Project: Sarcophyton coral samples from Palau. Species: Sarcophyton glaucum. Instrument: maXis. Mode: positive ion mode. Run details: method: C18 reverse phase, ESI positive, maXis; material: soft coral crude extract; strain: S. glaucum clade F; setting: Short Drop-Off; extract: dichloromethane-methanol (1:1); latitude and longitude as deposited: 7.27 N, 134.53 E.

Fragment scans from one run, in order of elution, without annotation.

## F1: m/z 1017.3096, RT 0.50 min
+ (<15%): 151.0375, 153.0494, 178.0278, 286.0930, 295.0477, 297.0640, 311.0428, 312.0726, 332.1227, 357.0955, 453.0582, 462.1125, 472.1017, 473.1025, 490.1090, 501.0998, 518.1069, 649.1445, 651.1622, 652.1613, 667.1588, 668.1548, 669.1678, 679.1566, 697.1643, 830.2205, 831.2260, 846.2169, 847.2205, 848.2346 | ++ (15-50%): 150.0305, 322.0335, 500.0922 | +++ (>50%): 152.0459, 321.0280, 331.1176

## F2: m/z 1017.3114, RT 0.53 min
+ (<15%): 135.0180, 150.0306, 153.0492, 283.0482, 286.0966, 295.0486, 297.0663, 312.0750, 332.1223, 453.0586, 472.1017, 473.1014, 474.1112, 490.1147, 491.1103, 501.1021, 518.0972, 641.1794, 649.1371, 650.1539, 651.1584, 667.1560, 668.1608, 669.1659, 679.1550, 680.1608, 830.2243, 831.2239, 846.2173, 847.2110, 848.2405 | ++ (15-50%): 322.0319, 500.0953 | +++ (>50%): 152.0465, 321.0284, 331.1195

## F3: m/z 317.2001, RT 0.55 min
++ (15-50%): 81.0341, 93.0374, 109.0350, 109.0704, 117.0416, 121.0708, 131.0585, 134.0765, 135.0533, 135.0905, 143.0595, 147.0550, 155.0611, 159.0577, 159.0928, 161.0730, 161.1092, 163.0890, 169.0801, 171.0926, 173.0715, 173.1083, 175.0903, 183.0969, 185.1122, 187.0899, 197.1122, 199.1276, 225.1463 | +++ (>50%): 105.0394, 107.0548, 119.0567, 133.0748, 145.0754, 147.0925, 157.0775

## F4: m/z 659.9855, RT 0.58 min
+ (<15%): 340.1864, 343.1814, 344.1865, 344.2202, 354.2053, 356.2219, 357.1566, 357.1941, 357.2329, 358.1925, 359.2069 | ++ (15-50%): 325.2018, 327.2191, 342.1970, 343.2126, 353.1972, 355.1767, 356.1795 | +++ (>50%): 339.1805, 341.1993, 355.2144

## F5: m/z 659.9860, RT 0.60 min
+ (<15%): 160.0136, 326.2000, 343.1844, 354.2016, 356.1862, 357.1570, 358.1993, 359.2126, 626.8193 | ++ (15-50%): 325.2040, 327.2185, 340.1888, 342.2039, 343.2195, 353.2011, 355.1768, 356.2219, 357.1934 | +++ (>50%): 339.1827, 341.1975, 355.2154

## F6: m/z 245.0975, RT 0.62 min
+ (<15%): 84.0104, 91.0215, 125.0460, 126.0283, 135.0876, 136.0364, 138.0287, 138.0477, 139.0588, 141.0291, 141.0471, 145.0741, 149.0429, 150.0553, 151.0624, 153.0412, 154.0495, 155.0573, 158.0542, 163.0641, 164.0489, 168.0445, 168.0661, 170.0591, 183.0545, 185.0691, 187.0816, 194.0527, 199.0876, 209.0754, 212.0597 | ++ (15-50%): 137.0448, 184.0659, 230.0726 | +++ (>50%): 186.0784, 245.0991

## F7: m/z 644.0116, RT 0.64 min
+ (<15%): 327.1614, 359.2052, 523.1552, 602.0170 | ++ (15-50%): 326.2082, 328.2208, 340.1839, 342.1997, 343.2141, 644.0045 | +++ (>50%): 325.2025, 327.2195, 339.1840, 341.1983

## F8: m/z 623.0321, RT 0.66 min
+ (<15%): 289.9292, 290.9155, 331.9441, 351.9510, 353.9471, 413.9729, 415.9657, 455.9824, 457.9783, 478.9856, 541.0062 | ++ (15-50%): 393.9618, 475.9905, 477.9854, 558.0142 | +++ (>50%): 540.0038, 623.0317

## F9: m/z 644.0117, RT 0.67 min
+ (<15%): 340.1856, 342.2039, 343.2099, 344.2118, 602.0255, 644.0177 | ++ (15-50%): 326.2072, 328.2250 | +++ (>50%): 325.2025, 327.2193, 339.1837, 341.1965

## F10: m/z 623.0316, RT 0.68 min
+ (<15%): 289.9313, 290.9159, 329.9482, 331.9433, 351.9503, 353.9485, 413.9697, 415.9672, 457.9809, 478.9859, 541.0080 | ++ (15-50%): 393.9637, 455.9826, 475.9893, 477.9850, 558.0156 | +++ (>50%): 540.0045, 623.0320

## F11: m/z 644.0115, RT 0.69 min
+ (<15%): 323.1959, 328.2204, 329.2268, 340.1879, 343.2109, 355.2194, 357.1915, 602.0288, 644.0082 | ++ (15-50%): 326.2059, 341.1969, 342.2043 | +++ (>50%): 325.2027, 327.2177, 339.1836

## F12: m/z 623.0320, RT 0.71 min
+ (<15%): 269.9227, 289.9303, 291.9255, 309.9435, 331.9433, 351.9506, 353.9473, 373.9559, 413.9698, 415.9656, 457.9807, 541.0062 | ++ (15-50%): 393.9637, 455.9825, 475.9904, 477.9850, 558.0157 | +++ (>50%): 540.0037, 623.0311

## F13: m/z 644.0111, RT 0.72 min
+ (<15%): 323.1862, 329.2296, 340.1866, 343.2141, 345.2355, 644.0117 | ++ (15-50%): 326.2076, 328.2232, 342.2022 | +++ (>50%): 325.2029, 327.2190, 339.1831, 341.1979

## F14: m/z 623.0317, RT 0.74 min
+ (<15%): 125.9640, 269.9240, 287.9332, 289.9305, 290.9143, 331.9438, 333.9382, 351.9505, 353.9471, 373.9550, 395.9588, 413.9702, 415.9659, 457.9805, 541.0066 | ++ (15-50%): 393.9639, 455.9834, 475.9901, 477.9852, 558.0139 | +++ (>50%): 540.0032, 623.0316

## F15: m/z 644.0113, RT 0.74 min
+ (<15%): 323.1863, 328.2223, 340.1845, 342.2007, 343.2119, 357.2003 | ++ (15-50%): 326.2047, 644.0123 | +++ (>50%): 325.2028, 327.2178, 339.1833, 341.1992

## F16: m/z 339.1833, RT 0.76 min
+ (<15%): 84.9262, 337.1467 | +++ (>50%): 339.1809

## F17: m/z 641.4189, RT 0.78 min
+ (<15%): 323.1866, 328.2234, 337.1708, 342.2019, 343.2193 | ++ (15-50%): 326.2044, 327.2190, 340.1840, 341.1974 | +++ (>50%): 325.2036, 339.1830

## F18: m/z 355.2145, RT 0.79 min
+ (<15%): 93.0388, 119.0570, 133.0764, 137.0705, 145.0752, 147.0876, 158.0895, 163.0497, 169.0801, 211.1251, 215.0657, 331.2070, 353.1596 | ++ (15-50%): 353.1980 | +++ (>50%): 355.2141

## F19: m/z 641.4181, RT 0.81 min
+ (<15%): 323.1880, 328.2298, 337.1644, 342.2022, 343.2128 | ++ (15-50%): 326.2059, 327.2178, 340.1899, 341.1995 | +++ (>50%): 325.2029, 339.1829

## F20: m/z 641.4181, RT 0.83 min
+ (<15%): 324.1930, 328.2212, 337.1673, 340.1877, 342.1993, 357.1922 | ++ (15-50%): 326.2061 | +++ (>50%): 325.2039, 327.2179, 339.1835, 341.1982

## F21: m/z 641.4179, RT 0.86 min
+ (<15%): 323.1889, 328.2235, 337.1626, 340.1869, 342.2022, 343.1777 | ++ (15-50%): 326.2069, 341.1994 | +++ (>50%): 325.2038, 327.2184, 339.1829

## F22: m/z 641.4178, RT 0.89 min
+ (<15%): 323.1937, 327.1776, 328.2209, 337.1695, 340.1967, 342.2026, 343.2133, 602.0215 | ++ (15-50%): 326.2043, 341.2002 | +++ (>50%): 325.2031, 327.2178, 339.1829

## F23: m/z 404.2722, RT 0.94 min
+ (<15%): 91.0197, 109.0703, 115.9315, 159.0952, 171.0932, 342.2000 | ++ (15-50%): 390.2107 | +++ (>50%): 404.2726

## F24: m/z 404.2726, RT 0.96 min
+ (<15%): 95.0551, 135.0548, 159.0573, 159.0947, 163.0868, 179.0882, 201.0682, 250.9296, 259.0817, 259.8819, 292.9990, 342.1999, 359.1448, 359.1761, 374.2632 | ++ (15-50%): 390.2146 | +++ (>50%): 404.2725

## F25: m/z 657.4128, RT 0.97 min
+ (<15%): 327.2161, 337.1700, 343.2117, 353.1552, 354.2025, 356.1796, 356.2238, 357.1915, 359.2088 | ++ (15-50%): 325.2050, 340.1842, 342.2028, 353.1985, 355.1813, 355.2143 | +++ (>50%): 339.1835, 341.1993

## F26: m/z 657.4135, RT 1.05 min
+ (<15%): 326.2012, 327.2214, 337.1661, 343.2086, 354.2007, 356.1826, 356.2204, 357.1922, 359.2114, 360.2147 | ++ (15-50%): 325.2027, 340.1886, 342.2015, 353.1969, 355.1788, 355.2123 | +++ (>50%): 339.1810, 341.1982

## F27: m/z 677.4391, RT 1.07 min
+ (<15%): 315.1383, 321.1689, 323.1265, 328.2253, 340.1853, 342.1935, 343.2167, 345.1611, 345.2330, 355.1767, 355.2143, 356.1820, 356.2162, 357.1613, 358.1989, 360.1785, 360.2123, 360.2479, 361.2294, 362.8487, 363.2288, 371.1735, 371.2119, 372.2098, 373.2290, 375.1589 | ++ (15-50%): 326.2106, 339.1856, 341.1989, 357.1959, 373.1916, 376.2094 | +++ (>50%): 325.2035, 327.2184, 359.2106, 375.2067

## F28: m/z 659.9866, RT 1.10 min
+ (<15%): 326.2058, 328.2218, 343.1749, 354.1977, 356.1825, 356.2194, 357.1570, 358.1974, 359.1687, 360.2140 | ++ (15-50%): 325.2019, 327.2169, 339.1817, 340.1867, 342.2020, 343.2113, 353.2026, 355.1780, 355.2161, 357.1950, 359.2117 | +++ (>50%): 341.1991

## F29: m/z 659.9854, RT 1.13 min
+ (<15%): 326.2061, 327.2180, 328.2217, 340.1834, 344.2202, 345.1524, 345.2304, 352.9332, 354.2047, 356.2217, 358.1980, 361.2269 | ++ (15-50%): 325.2029, 339.1834, 342.2026, 343.2139, 353.1979, 355.1813, 355.2158, 357.1942, 359.2088 | +++ (>50%): 341.1993

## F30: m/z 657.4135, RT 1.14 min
+ (<15%): 327.2197, 328.2222, 337.1697, 338.1694, 343.1768, 343.2125, 354.2007, 356.1908, 356.2209, 357.1538, 358.2012, 359.2122, 361.2210 | ++ (15-50%): 325.2016, 340.1876, 342.1993, 353.1995, 355.1784, 355.2163, 357.1972 | +++ (>50%): 339.1830, 341.1978
